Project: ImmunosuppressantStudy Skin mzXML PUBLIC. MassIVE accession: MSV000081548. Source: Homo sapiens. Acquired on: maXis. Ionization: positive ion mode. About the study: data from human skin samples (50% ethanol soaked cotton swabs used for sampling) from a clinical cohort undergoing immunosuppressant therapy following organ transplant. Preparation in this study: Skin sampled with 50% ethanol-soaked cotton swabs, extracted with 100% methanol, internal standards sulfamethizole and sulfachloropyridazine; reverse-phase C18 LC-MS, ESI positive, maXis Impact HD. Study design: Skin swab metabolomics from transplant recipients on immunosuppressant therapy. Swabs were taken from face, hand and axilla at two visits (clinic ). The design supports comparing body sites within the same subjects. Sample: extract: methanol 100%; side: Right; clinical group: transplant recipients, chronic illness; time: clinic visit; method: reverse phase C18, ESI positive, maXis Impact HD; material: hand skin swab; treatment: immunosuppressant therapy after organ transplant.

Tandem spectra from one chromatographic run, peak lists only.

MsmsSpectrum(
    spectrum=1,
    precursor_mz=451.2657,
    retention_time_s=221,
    mass_to_charge=[111.0880, 123.0426, 137.0611, 227.1293, 245.1274, 335.1819, 384.1301, 435.2701, 449.2532, 451.2661],
    ab=[138, 138, 135, 135, 111, 127, 106, 233, 257, 999]
)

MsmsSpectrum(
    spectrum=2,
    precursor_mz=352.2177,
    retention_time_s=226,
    mass_to_charge=[83.0515, 127.0789, 153.0957, 222.8678, 265.0818, 277.2406, 307.2016, 333.2067, 350.1712, 352.2162],
    ab=[149, 136, 140, 211, 153, 140, 153, 388, 149, 999]
)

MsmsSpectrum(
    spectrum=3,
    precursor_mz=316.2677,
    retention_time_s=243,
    mass_to_charge=[95.0843, 137.1336, 155.1433, 212.2009, 213.2048],
    ab=[29, 30, 112, 999, 167]
)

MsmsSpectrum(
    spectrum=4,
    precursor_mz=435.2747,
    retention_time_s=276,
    mass_to_charge=[109.1035, 167.0749, 219.1315, 227.1271, 319.1874, 335.1811, 399.2416, 400.2435, 433.2566, 435.2713],
    ab=[108, 102, 92, 187, 127, 152, 115, 104, 191, 999]
)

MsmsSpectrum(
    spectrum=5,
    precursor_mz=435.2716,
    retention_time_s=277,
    mass_to_charge=[109.0677, 125.1034, 227.1273, 227.1723, 229.1435, 245.1329, 250.1029, 350.2271, 433.2571, 435.2702],
    ab=[86, 95, 105, 84, 88, 123, 86, 86, 109, 999]
)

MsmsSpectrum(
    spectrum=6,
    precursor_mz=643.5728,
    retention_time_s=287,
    mass_to_charge=[179.1450, 209.1177, 227.1253, 240.2311, 241.2353, 262.2211, 301.2823, 343.2951, 365.2742, 606.1704],
    ab=[80, 91, 84, 999, 143, 93, 106, 117, 99, 74]
)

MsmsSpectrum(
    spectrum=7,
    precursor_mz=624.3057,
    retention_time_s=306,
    mass_to_charge=[230.2483, 393.9728, 435.1997, 437.2143, 455.9875, 475.9926, 477.9873, 540.0034, 622.0284, 624.3047],
    ab=[50, 80, 105, 112, 50, 54, 72, 124, 999, 143]
)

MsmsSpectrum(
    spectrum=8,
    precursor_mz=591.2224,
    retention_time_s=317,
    mass_to_charge=[120.9556, 137.0595, 142.9386, 173.1166, 227.1285, 247.0610, 289.1423, 311.1265, 359.1405, 397.2223],
    ab=[374, 183, 313, 135, 455, 193, 336, 999, 153, 219]
)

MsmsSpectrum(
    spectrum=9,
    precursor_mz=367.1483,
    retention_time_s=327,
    mass_to_charge=[109.0657, 225.1531, 243.1619, 259.1559, 261.1743, 268.2639, 277.1686, 287.1906, 305.1999, 367.1440],
    ab=[26, 37, 36, 40, 110, 999, 33, 116, 49, 37]
)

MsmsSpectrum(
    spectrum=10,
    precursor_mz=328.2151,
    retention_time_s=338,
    mass_to_charge=[95.0885, 129.0693, 135.0844, 137.1296, 157.0977, 211.1992, 253.1133, 268.2630, 269.2675, 282.2731],
    ab=[41, 41, 38, 40, 40, 75, 38, 999, 295, 139]
)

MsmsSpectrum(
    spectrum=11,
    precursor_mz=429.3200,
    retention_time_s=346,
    mass_to_charge=[98.9845, 292.0666, 303.1614, 313.2040, 329.1747, 331.2123, 347.1905, 349.2255, 413.2617, 429.3180],
    ab=[169, 89, 107, 133, 80, 194, 110, 118, 82, 999]
)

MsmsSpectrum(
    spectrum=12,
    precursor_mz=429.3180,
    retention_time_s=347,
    mass_to_charge=[178.9982, 261.1737, 287.1862, 301.1512, 329.1828, 331.2129, 332.2108, 393.1594, 411.1702, 429.3184],
    ab=[121, 126, 108, 108, 119, 112, 144, 141, 265, 999]
)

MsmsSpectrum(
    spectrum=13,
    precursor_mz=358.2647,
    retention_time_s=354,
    mass_to_charge=[95.0786, 96.0949, 109.0989, 111.1175, 181.9358, 282.2714, 296.2943, 297.2982, 313.1606, 358.2661],
    ab=[68, 65, 116, 56, 63, 79, 999, 397, 56, 431]
)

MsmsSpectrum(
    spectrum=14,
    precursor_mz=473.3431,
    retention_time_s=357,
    mass_to_charge=[121.1064, 183.1383, 213.1649, 224.0793, 240.1541, 264.1963, 281.2204, 336.1863, 391.2047, 473.3421],
    ab=[82, 80, 89, 76, 85, 87, 89, 80, 78, 999]
)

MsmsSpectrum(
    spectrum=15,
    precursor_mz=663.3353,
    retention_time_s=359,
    mass_to_charge=[147.1237, 184.0698, 227.1268, 228.1357, 284.1198, 543.3884, 561.3975, 562.3936, 563.3967, 663.3360],
    ab=[29, 30, 63, 34, 26, 33, 27, 42, 32, 999]
)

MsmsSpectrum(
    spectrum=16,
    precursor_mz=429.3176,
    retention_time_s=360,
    mass_to_charge=[98.9859, 131.9616, 135.9652, 149.0828, 163.1451, 175.0740, 177.1274, 187.1458, 205.1243, 429.3177],
    ab=[85, 80, 82, 87, 80, 85, 136, 82, 96, 999]
)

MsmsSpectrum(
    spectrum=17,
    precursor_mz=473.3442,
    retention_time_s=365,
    mass_to_charge=[109.0644, 119.0834, 128.0631, 137.1009, 181.0987, 197.0289, 205.1274, 331.1869, 333.2064, 473.3456],
    ab=[85, 75, 75, 75, 89, 83, 68, 117, 75, 999]
)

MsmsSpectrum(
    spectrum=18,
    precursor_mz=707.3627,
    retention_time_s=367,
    mass_to_charge=[193.1237, 282.2499, 587.4108, 588.4097, 605.4274, 606.4227, 607.4260, 608.4340, 705.4346, 707.3613],
    ab=[26, 25, 49, 25, 32, 61, 65, 33, 31, 999]
)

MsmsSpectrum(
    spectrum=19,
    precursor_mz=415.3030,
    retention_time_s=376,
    mass_to_charge=[132.1013, 228.0587, 268.1318, 281.2431, 295.2618, 297.2784, 309.2765, 315.2219, 322.2542, 415.3015],
    ab=[41, 38, 49, 44, 98, 118, 42, 47, 46, 999]
)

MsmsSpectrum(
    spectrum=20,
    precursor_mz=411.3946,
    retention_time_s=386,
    mass_to_charge=[95.0891, 145.1363, 149.1306, 217.1961, 269.0749, 322.3093, 323.3170, 324.3259, 325.3277, 411.3946],
    ab=[56, 62, 56, 51, 65, 296, 89, 999, 372, 397]
)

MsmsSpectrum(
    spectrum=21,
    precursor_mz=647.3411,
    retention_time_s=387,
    mass_to_charge=[133.0857, 227.1279, 317.1659, 346.2769, 397.2278, 493.3503, 527.3906, 528.3967, 567.3812, 647.3402],
    ab=[80, 171, 79, 90, 87, 77, 187, 97, 72, 999]
)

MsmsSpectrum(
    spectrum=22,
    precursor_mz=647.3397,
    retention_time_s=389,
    mass_to_charge=[95.0824, 228.1359, 295.2333, 321.2345, 346.2711, 485.3243, 527.3936, 528.4152, 567.3811, 647.3414],
    ab=[27, 35, 22, 21, 30, 35, 83, 31, 26, 999]
)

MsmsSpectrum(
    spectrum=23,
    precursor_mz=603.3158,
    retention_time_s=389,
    mass_to_charge=[113.0572, 119.9542, 151.0762, 175.0979, 284.3296, 397.2177, 399.2235, 431.2773, 483.3722, 603.3121],
    ab=[64, 64, 62, 59, 174, 60, 62, 85, 62, 999]
)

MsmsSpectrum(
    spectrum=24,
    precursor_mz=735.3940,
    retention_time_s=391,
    mass_to_charge=[89.0603, 133.0841, 177.1114, 227.1278, 284.3276, 633.4688, 634.4583, 732.4570, 733.4304, 735.3927],
    ab=[67, 98, 81, 109, 89, 59, 62, 55, 55, 999]
)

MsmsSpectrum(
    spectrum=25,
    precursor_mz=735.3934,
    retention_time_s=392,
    mass_to_charge=[133.0877, 184.0734, 283.1559, 284.3327, 285.3311, 293.2160, 427.2045, 633.4548, 635.4537, 735.3922],
    ab=[40, 59, 41, 69, 63, 40, 41, 39, 47, 999]
)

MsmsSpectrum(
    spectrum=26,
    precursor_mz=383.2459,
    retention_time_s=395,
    mass_to_charge=[107.0699, 151.0958, 152.0986, 153.0555, 175.1532, 267.2664, 297.2773, 324.3267, 325.3267, 381.2592],
    ab=[54, 50, 41, 40, 42, 44, 59, 999, 224, 54]
)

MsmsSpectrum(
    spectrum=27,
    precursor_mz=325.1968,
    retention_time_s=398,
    mass_to_charge=[96.0869, 139.0757, 149.0390, 184.2047, 186.2215, 187.2208, 193.9962, 207.1255, 217.1636, 325.1989],
    ab=[136, 145, 124, 339, 999, 231, 153, 132, 136, 128]
)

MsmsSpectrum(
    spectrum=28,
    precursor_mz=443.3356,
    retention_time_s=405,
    mass_to_charge=[109.1031, 114.9582, 145.0069, 147.1201, 161.1345, 309.2790, 310.2832, 342.1849, 441.2331, 443.3334],
    ab=[59, 55, 53, 52, 56, 260, 195, 55, 62, 999]
)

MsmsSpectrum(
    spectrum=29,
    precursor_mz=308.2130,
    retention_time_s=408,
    mass_to_charge=[121.0114, 137.0102, 155.0184, 156.0199, 156.9994, 158.0002, 171.0129, 172.0132, 189.0256, 239.1105],
    ab=[137, 139, 429, 100, 194, 165, 999, 243, 147, 129]
)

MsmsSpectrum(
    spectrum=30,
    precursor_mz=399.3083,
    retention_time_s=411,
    mass_to_charge=[95.0870, 171.1153, 296.2935, 297.2987, 309.2780, 310.2734, 310.2988, 311.2941, 312.2994, 399.3072],
    ab=[71, 71, 785, 234, 439, 89, 80, 999, 258, 988]
)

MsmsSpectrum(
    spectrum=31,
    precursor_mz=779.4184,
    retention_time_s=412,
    mass_to_charge=[111.0712, 173.0956, 177.1119, 199.1504, 293.1793, 678.4862, 679.4834, 777.4333, 777.4839, 779.4196],
    ab=[41, 37, 41, 42, 52, 57, 74, 67, 54, 999]
)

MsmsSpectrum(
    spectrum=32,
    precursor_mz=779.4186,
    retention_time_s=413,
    mass_to_charge=[139.1089, 177.1647, 184.0694, 251.0360, 504.1174, 678.4788, 679.4893, 680.4942, 777.4728, 779.4200],
    ab=[47, 47, 55, 47, 48, 92, 54, 86, 70, 999]
)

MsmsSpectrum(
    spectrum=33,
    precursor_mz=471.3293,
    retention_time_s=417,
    mass_to_charge=[93.0774, 107.0473, 111.0786, 145.1051, 159.0858, 202.1349, 203.1300, 278.1864, 343.2225, 471.3282],
    ab=[58, 64, 51, 50, 50, 70, 50, 56, 50, 999]
)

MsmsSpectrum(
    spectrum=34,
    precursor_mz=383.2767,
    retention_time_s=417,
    mass_to_charge=[86.0933, 109.0968, 123.1148, 152.9668, 225.1657, 235.1288, 324.3245, 325.3283, 340.3544, 383.2764],
    ab=[65, 69, 139, 75, 67, 81, 999, 81, 77, 472]
)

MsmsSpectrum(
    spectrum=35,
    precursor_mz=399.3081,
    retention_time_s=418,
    mass_to_charge=[83.0859, 95.0873, 97.0950, 296.2942, 297.2941, 309.2809, 311.2939, 312.3008, 313.3004, 399.3086],
    ab=[50, 66, 56, 427, 98, 90, 884, 130, 61, 999]
)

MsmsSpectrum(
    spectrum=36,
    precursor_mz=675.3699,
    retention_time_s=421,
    mass_to_charge=[86.0970, 125.0966, 139.1112, 147.1151, 189.1101, 203.1271, 283.2609, 333.2281, 673.4214, 675.3745],
    ab=[118, 151, 170, 156, 135, 135, 167, 159, 121, 999]
)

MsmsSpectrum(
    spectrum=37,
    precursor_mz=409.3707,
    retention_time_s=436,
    mass_to_charge=[89.0586, 133.0875, 157.0251, 177.1102, 187.1484, 195.1211, 223.0993, 241.2506, 263.2429, 324.3269],
    ab=[999, 637, 181, 269, 171, 607, 176, 211, 186, 225]
)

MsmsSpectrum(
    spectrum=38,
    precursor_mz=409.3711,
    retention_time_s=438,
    mass_to_charge=[89.0593, 95.0844, 122.1034, 123.1200, 133.0843, 134.0933, 151.1019, 195.1214, 310.3230, 391.3374],
    ab=[999, 134, 149, 134, 544, 250, 261, 667, 149, 291]
)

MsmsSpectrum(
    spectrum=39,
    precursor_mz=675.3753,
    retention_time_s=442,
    mass_to_charge=[169.9920, 203.1432, 291.1132, 311.2950, 347.2609, 379.1046, 467.3077, 545.3461, 555.4294, 675.3721],
    ab=[112, 155, 118, 155, 153, 99, 102, 102, 134, 999]
)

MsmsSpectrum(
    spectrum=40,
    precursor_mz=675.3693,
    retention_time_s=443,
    mass_to_charge=[145.1070, 165.1275, 227.1291, 347.2516, 348.2557, 350.3031, 351.3069, 496.2383, 673.4310, 675.3718],
    ab=[90, 92, 112, 289, 116, 999, 157, 90, 139, 526]
)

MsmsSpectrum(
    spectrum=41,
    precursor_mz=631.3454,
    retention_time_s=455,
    mass_to_charge=[109.1016, 197.1234, 227.1318, 247.1359, 309.2805, 311.2767, 572.3802, 629.3907, 629.4375, 631.3452],
    ab=[87, 67, 110, 78, 87, 67, 73, 107, 64, 999]
)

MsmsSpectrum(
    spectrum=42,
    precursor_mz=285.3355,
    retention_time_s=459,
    mass_to_charge=[77.0410, 95.0845, 98.1022, 109.0824, 111.0777, 121.1043, 162.0996, 185.1275, 270.0104, 285.3348],
    ab=[115, 134, 130, 111, 208, 134, 119, 115, 115, 999]
)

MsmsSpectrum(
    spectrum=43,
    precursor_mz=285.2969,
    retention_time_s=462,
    mass_to_charge=[88.0775, 93.0678, 100.0767, 102.0908, 144.1480, 164.1387, 172.1662, 186.1877, 268.3012, 285.2973],
    ab=[717, 246, 529, 768, 275, 261, 304, 420, 282, 999]
)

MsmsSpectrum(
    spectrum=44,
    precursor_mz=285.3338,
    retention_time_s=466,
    mass_to_charge=[95.0882, 111.0881, 153.1319, 177.1699, 285.3334],
    ab=[141, 137, 124, 145, 999]
)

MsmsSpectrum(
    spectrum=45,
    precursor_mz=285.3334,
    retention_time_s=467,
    mass_to_charge=[107.0865, 174.8583, 193.0021, 215.0398, 285.3325],
    ab=[243, 210, 197, 138, 999]
)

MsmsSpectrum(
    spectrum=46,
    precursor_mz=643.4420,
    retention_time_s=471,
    mass_to_charge=[109.1011, 123.1146, 133.0899, 193.1241, 317.1741, 319.2323, 369.2238, 387.2378, 641.4501, 643.4412],
    ab=[77, 100, 79, 110, 114, 89, 93, 91, 104, 999]
)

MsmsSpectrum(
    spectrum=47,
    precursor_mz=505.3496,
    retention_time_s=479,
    mass_to_charge=[175.0683, 192.0762, 193.1181, 195.1019, 211.0390, 217.1462, 223.1364, 252.9959, 283.2642, 505.3483],
    ab=[62, 58, 63, 58, 62, 108, 154, 58, 58, 999]
)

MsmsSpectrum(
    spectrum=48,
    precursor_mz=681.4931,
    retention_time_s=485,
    mass_to_charge=[95.0826, 133.0840, 167.1079, 177.1111, 189.1177, 477.3590, 491.3345, 505.3499, 607.4210, 679.4406],
    ab=[119, 173, 91, 93, 126, 89, 157, 151, 99, 999]
)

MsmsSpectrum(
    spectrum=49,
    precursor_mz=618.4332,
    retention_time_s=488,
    mass_to_charge=[89.0618, 133.0872, 183.1091, 203.1243, 239.2406, 279.1802, 293.2075, 313.2719, 540.0007, 616.4243],
    ab=[533, 609, 580, 504, 542, 609, 657, 619, 999, 523]
)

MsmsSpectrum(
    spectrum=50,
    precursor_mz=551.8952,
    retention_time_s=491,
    mass_to_charge=[115.1128, 133.0866, 163.0711, 163.1119, 173.1544, 208.1353, 236.1241, 254.1364, 525.2879, 549.3807],
    ab=[388, 808, 547, 595, 460, 595, 650, 380, 460, 999]
)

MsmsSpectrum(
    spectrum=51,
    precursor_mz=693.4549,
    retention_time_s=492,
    mass_to_charge=[211.0945, 227.1258, 249.1134, 309.2803, 437.2149, 505.3491, 506.3528, 690.4629, 691.4789, 693.4548],
    ab=[69, 59, 70, 51, 138, 250, 59, 108, 100, 999]
)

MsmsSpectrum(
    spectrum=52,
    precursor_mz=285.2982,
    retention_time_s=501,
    mass_to_charge=[82.0622, 84.0802, 91.0520, 95.0882, 98.0973, 117.9603, 210.2212, 224.2356, 266.2837, 268.2838],
    ab=[470, 400, 388, 800, 388, 423, 623, 588, 999, 400]
)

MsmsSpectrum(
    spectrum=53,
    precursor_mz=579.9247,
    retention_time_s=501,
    mass_to_charge=[109.1093, 115.1137, 127.0420, 173.1525, 181.0853, 233.1749, 338.3296, 427.3013, 577.4100, 578.4022],
    ab=[286, 346, 286, 353, 353, 779, 300, 373, 999, 353]
)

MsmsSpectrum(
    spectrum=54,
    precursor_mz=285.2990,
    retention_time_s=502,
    mass_to_charge=[83.0860, 84.0800, 140.1494, 217.2021, 224.1987, 267.2770],
    ab=[688, 733, 599, 955, 710, 999]
)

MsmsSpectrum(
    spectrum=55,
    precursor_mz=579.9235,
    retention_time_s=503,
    mass_to_charge=[109.1030, 115.1125, 117.0891, 157.1266, 173.1532, 255.2299, 427.3032, 439.2417, 577.4052, 578.4064],
    ab=[229, 290, 301, 290, 229, 224, 250, 245, 999, 428]
)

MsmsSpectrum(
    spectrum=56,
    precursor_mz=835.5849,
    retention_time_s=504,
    mass_to_charge=[227.1284, 351.2192, 381.1883, 483.3749, 593.3832, 648.4877, 832.5233, 832.5717, 833.5731, 835.5850],
    ab=[138, 93, 140, 115, 85, 83, 95, 97, 172, 999]
)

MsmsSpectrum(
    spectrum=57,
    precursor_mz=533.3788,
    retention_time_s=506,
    mass_to_charge=[97.0635, 177.1168, 179.1794, 181.0475, 209.1158, 223.1322, 249.1073, 263.1618, 279.1555, 533.3804],
    ab=[26, 44, 27, 38, 34, 31, 63, 43, 36, 999]
)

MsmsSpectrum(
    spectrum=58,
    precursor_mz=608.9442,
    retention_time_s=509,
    mass_to_charge=[96.0538, 115.1107, 117.0914, 173.1344, 173.1543, 175.1336, 221.1169, 233.1701, 606.4239, 606.9576],
    ab=[520, 856, 652, 561, 999, 550, 571, 550, 714, 754]
)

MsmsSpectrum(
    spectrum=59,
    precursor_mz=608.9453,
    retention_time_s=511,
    mass_to_charge=[115.1117, 117.0901, 173.1528, 293.1748, 304.1542, 311.2186, 322.1669, 323.1861, 369.2664, 606.4373],
    ab=[561, 714, 836, 550, 999, 601, 907, 550, 540, 785]
)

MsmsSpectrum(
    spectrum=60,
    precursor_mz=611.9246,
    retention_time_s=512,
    mass_to_charge=[153.0906, 163.0767, 181.0845, 369.2634, 411.3600, 447.3001, 608.4526, 609.4445, 610.4209, 611.9268],
    ab=[159, 109, 105, 112, 118, 104, 109, 121, 128, 999]
)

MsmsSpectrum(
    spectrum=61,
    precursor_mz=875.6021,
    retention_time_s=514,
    mass_to_charge=[199.1682, 200.1719, 202.0867, 215.1407, 227.1988, 228.2016, 256.2337, 313.2646, 873.5986, 875.6042],
    ab=[34, 33, 33, 32, 191, 130, 42, 40, 97, 999]
)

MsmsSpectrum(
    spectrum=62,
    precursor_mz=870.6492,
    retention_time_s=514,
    mass_to_charge=[133.0856, 146.0884, 177.1122, 199.1685, 227.2006, 228.2038, 255.2306, 271.2260, 337.1959, 840.9456],
    ab=[69, 40, 45, 108, 999, 183, 77, 57, 34, 36]
)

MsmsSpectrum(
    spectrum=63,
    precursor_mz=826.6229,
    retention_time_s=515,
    mass_to_charge=[133.0867, 137.0983, 177.1073, 199.1691, 227.2005, 228.2031, 255.2314, 477.3680, 823.5689, 824.5768],
    ab=[63, 28, 29, 29, 999, 251, 55, 29, 35, 35]
)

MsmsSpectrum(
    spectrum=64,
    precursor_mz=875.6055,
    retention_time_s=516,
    mass_to_charge=[181.0825, 227.2010, 228.2039, 249.1149, 461.3579, 477.3555, 620.3578, 871.5964, 873.5884, 875.6035],
    ab=[42, 188, 43, 43, 59, 78, 43, 69, 79, 999]
)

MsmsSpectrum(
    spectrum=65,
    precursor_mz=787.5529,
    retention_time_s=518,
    mass_to_charge=[124.0859, 167.1093, 183.0604, 227.2006, 228.2025, 229.2058, 503.2979, 770.6856, 785.5359, 787.5536],
    ab=[27, 19, 25, 77, 47, 21, 23, 20, 81, 999]
)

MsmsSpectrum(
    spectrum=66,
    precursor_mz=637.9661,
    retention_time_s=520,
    mass_to_charge=[95.0876, 115.1108, 117.0890, 173.1549, 231.1953, 233.1724, 369.2644, 429.2828, 619.4453, 635.4557],
    ab=[193, 225, 247, 999, 356, 223, 418, 255, 168, 470]
)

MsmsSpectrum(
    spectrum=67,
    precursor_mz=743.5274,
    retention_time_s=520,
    mass_to_charge=[149.0934, 191.0993, 213.1146, 227.2007, 228.2063, 229.2088, 239.1518, 587.4179, 741.5133, 743.5266],
    ab=[15, 16, 17, 41, 22, 21, 19, 16, 25, 999]
)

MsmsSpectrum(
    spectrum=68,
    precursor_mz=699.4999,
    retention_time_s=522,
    mass_to_charge=[227.2002, 228.2058, 262.2530, 417.2258, 418.2281, 419.2379, 445.2572, 697.4868, 697.5029, 699.5005],
    ab=[24, 48, 61, 77, 23, 30, 32, 44, 38, 999]
)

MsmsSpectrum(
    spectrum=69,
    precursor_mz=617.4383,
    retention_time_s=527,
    mass_to_charge=[111.0799, 331.1533, 333.1676, 363.2132, 393.3485, 411.3589, 615.4228, 615.4899, 615.5816, 617.4387],
    ab=[46, 130, 195, 56, 52, 54, 135, 54, 115, 999]
)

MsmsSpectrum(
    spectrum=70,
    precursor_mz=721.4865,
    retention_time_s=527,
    mass_to_charge=[239.1295, 465.2511, 505.3477, 511.4003, 533.3755, 663.4643, 677.4653, 718.5045, 719.5080, 721.4871],
    ab=[71, 154, 79, 80, 112, 65, 157, 132, 166, 999]
)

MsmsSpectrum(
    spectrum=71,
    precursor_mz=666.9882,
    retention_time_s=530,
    mass_to_charge=[115.1126, 117.0930, 173.1532, 175.1336, 199.1681, 231.1969, 233.1762, 427.3041, 429.2810, 665.4833],
    ab=[434, 471, 999, 465, 486, 601, 340, 307, 428, 304]
)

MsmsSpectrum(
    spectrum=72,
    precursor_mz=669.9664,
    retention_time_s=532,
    mass_to_charge=[117.0903, 171.1379, 173.1537, 233.1714, 255.1634, 317.1684, 417.2206, 503.3542, 668.4529, 669.9660],
    ab=[128, 122, 183, 87, 106, 73, 242, 71, 83, 999]
)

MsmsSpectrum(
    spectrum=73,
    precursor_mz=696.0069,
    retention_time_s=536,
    mass_to_charge=[113.0591, 117.0901, 173.1548, 203.1106, 231.1949, 233.1738, 369.2657, 692.5187, 693.4902, 694.4908],
    ab=[439, 469, 999, 454, 560, 628, 530, 515, 757, 908]
)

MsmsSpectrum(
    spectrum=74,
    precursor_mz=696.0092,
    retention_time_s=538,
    mass_to_charge=[115.1124, 117.0909, 173.1538, 174.1565, 231.1981, 233.1755, 429.2807, 561.4019, 693.4630, 693.5158],
    ab=[349, 566, 999, 289, 464, 552, 268, 234, 213, 239]
)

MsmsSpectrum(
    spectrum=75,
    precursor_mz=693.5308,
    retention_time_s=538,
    mass_to_charge=[81.0691, 115.1129, 117.0908, 157.1222, 173.1543, 175.1338, 233.1766, 371.2391, 429.2820, 691.4950],
    ab=[214, 404, 584, 281, 999, 417, 263, 183, 247, 592]
)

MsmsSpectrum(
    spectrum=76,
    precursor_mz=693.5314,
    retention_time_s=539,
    mass_to_charge=[115.1116, 117.0900, 173.1542, 174.1593, 175.1347, 231.1954, 233.1707, 545.3656, 690.4907, 691.5116],
    ab=[184, 350, 999, 234, 310, 285, 226, 203, 251, 471]
)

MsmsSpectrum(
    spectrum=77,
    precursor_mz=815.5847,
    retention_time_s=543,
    mass_to_charge=[87.0446, 115.0774, 135.1192, 228.1995, 256.2393, 257.2383, 274.1459, 813.5737, 813.7947, 815.5842],
    ab=[54, 52, 52, 60, 73, 64, 67, 122, 52, 999]
)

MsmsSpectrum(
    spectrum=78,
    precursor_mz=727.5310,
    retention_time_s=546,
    mass_to_charge=[117.0916, 173.1523, 209.0820, 251.1817, 371.2425, 417.2216, 429.2721, 445.2575, 521.3868, 727.5285],
    ab=[43, 67, 33, 35, 33, 33, 33, 45, 33, 999]
)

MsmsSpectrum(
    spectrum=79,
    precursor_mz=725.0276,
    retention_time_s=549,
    mass_to_charge=[115.1110, 117.0900, 173.1535, 175.1315, 214.1559, 231.1951, 233.1754, 369.2602, 371.2404, 487.3229],
    ab=[262, 364, 999, 175, 150, 270, 265, 197, 213, 175]
)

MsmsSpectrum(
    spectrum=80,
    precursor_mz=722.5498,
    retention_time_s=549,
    mass_to_charge=[115.1109, 117.0930, 173.1526, 174.1581, 231.1985, 233.1760, 429.2901, 719.5056, 720.4958, 720.5361],
    ab=[250, 188, 999, 219, 240, 228, 141, 233, 150, 151]
)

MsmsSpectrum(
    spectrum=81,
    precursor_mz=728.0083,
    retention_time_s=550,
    mass_to_charge=[115.1118, 173.1541, 174.1555, 185.1381, 371.2407, 387.2728, 429.2853, 445.2516, 725.5074, 728.0097],
    ab=[58, 190, 52, 56, 75, 53, 67, 80, 56, 999]
)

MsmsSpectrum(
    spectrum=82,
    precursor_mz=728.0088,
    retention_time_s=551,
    mass_to_charge=[115.1111, 173.1533, 183.1028, 231.1962, 261.1482, 311.2201, 369.2238, 417.2267, 725.4985, 728.0081],
    ab=[84, 172, 75, 86, 68, 77, 79, 93, 68, 999]
)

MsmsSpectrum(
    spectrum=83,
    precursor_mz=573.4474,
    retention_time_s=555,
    mass_to_charge=[217.0467, 227.1965, 261.1476, 262.1526, 275.1620, 276.1576, 289.1798, 417.3379, 571.4434, 573.4451],
    ab=[77, 74, 999, 70, 136, 100, 330, 73, 70, 617]
)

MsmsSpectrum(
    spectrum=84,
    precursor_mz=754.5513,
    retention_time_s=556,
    mass_to_charge=[115.1106, 117.0921, 133.0840, 173.1530, 174.1565, 227.1386, 231.1948, 233.1768, 485.2989, 561.3960],
    ab=[341, 241, 321, 999, 260, 249, 295, 264, 234, 241]
)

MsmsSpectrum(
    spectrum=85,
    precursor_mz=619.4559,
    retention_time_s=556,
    mass_to_charge=[149.0928, 157.0978, 174.1323, 307.1876, 318.1768, 319.1858, 540.0068, 616.4586, 617.4714, 619.4558],
    ab=[133, 113, 115, 507, 202, 115, 138, 154, 430, 999]
)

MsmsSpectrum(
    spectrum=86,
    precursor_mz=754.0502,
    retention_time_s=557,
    mass_to_charge=[115.0752, 115.1110, 117.0914, 173.1540, 174.1581, 175.1316, 227.2023, 231.1951, 233.1720, 369.2599],
    ab=[237, 470, 486, 999, 417, 220, 273, 713, 214, 220]
)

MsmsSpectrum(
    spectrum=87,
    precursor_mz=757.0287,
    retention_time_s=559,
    mass_to_charge=[115.1096, 173.1532, 231.1933, 233.1718, 371.2400, 411.3631, 429.2872, 445.3203, 473.2909, 757.0284],
    ab=[89, 182, 120, 80, 78, 75, 99, 65, 65, 999]
)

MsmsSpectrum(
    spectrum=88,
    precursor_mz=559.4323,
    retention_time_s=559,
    mass_to_charge=[101.0693, 195.0964, 233.1152, 234.1176, 235.0983, 251.1234, 263.1611, 305.0692, 557.4120, 559.4344],
    ab=[60, 99, 999, 79, 68, 65, 109, 60, 65, 282]
)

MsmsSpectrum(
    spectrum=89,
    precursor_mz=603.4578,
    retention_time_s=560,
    mass_to_charge=[123.0420, 227.2007, 291.1644, 319.1843, 320.1919, 347.2196, 348.2222, 601.4400, 601.5215, 603.4581],
    ab=[51, 101, 63, 161, 68, 999, 300, 62, 59, 200]
)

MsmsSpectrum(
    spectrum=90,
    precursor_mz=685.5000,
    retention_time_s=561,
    mass_to_charge=[291.1595, 385.2386, 399.2120, 401.2300, 402.2321, 403.2443, 429.0887, 431.2784, 683.4837, 685.4976],
    ab=[107, 128, 167, 999, 194, 138, 130, 186, 224, 581]
)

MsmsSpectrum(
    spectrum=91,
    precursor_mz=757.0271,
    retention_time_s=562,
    mass_to_charge=[115.1125, 173.1540, 233.0779, 233.1760, 251.1261, 349.1666, 411.3636, 429.2784, 473.2829, 757.0308],
    ab=[167, 266, 164, 161, 229, 184, 258, 184, 204, 999]
)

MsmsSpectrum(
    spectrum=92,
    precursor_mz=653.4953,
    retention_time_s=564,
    mass_to_charge=[151.1113, 183.1069, 195.0963, 293.1812, 369.2050, 385.2346, 401.2339, 487.2693, 651.4800, 653.4949],
    ab=[161, 102, 123, 115, 95, 155, 125, 110, 106, 999]
)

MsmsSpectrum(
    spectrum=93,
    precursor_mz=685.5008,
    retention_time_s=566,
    mass_to_charge=[249.1069, 399.2128, 401.2282, 402.2274, 411.3614, 431.2405, 431.2808, 683.4805, 683.6445, 685.4999],
    ab=[170, 177, 999, 160, 305, 132, 197, 322, 140, 385]
)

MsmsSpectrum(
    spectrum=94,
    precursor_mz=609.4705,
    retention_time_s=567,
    mass_to_charge=[195.1051, 299.1605, 323.1599, 324.3029, 339.1805, 589.4384, 590.4471, 591.4400, 607.4561, 609.4708],
    ab=[30, 71, 30, 33, 35, 39, 30, 30, 63, 999]
)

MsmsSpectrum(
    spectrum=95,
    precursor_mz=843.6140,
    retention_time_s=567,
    mass_to_charge=[115.0741, 207.1348, 255.2299, 840.3668, 840.8718, 841.3785, 841.5989, 841.6726, 841.8796, 843.6166],
    ab=[98, 68, 62, 167, 98, 188, 185, 93, 147, 999]
)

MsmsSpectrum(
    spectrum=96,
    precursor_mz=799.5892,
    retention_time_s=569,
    mass_to_charge=[227.1302, 227.2047, 241.1450, 261.1508, 317.2087, 501.2837, 797.3438, 797.5698, 797.8427, 799.5903],
    ab=[45, 71, 46, 46, 44, 55, 143, 92, 89, 999]
)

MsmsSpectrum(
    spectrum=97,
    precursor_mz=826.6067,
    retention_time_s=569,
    mass_to_charge=[150.9759, 209.1457, 217.1112, 228.2122, 545.3088, 823.5720, 823.7338, 824.1053, 824.6277, 826.6066],
    ab=[242, 242, 343, 278, 272, 343, 260, 331, 254, 999]
)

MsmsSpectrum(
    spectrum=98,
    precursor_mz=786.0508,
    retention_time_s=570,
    mass_to_charge=[117.0876, 173.1513, 231.1939, 369.2237, 429.2784, 501.2802, 531.3234, 782.5787, 784.5384, 786.0510],
    ab=[83, 212, 105, 79, 105, 106, 80, 174, 96, 999]
)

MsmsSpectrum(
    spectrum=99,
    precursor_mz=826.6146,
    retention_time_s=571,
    mass_to_charge=[149.0955, 293.1776, 323.1529, 343.2159, 347.2120, 471.3210, 571.3648, 727.5924, 823.5671, 826.6052],
    ab=[365, 341, 412, 373, 420, 333, 412, 396, 809, 999]
)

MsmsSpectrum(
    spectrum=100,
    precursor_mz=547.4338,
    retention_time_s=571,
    mass_to_charge=[217.1199, 263.1626, 264.1653, 547.4331],
    ab=[21, 999, 152, 185]
)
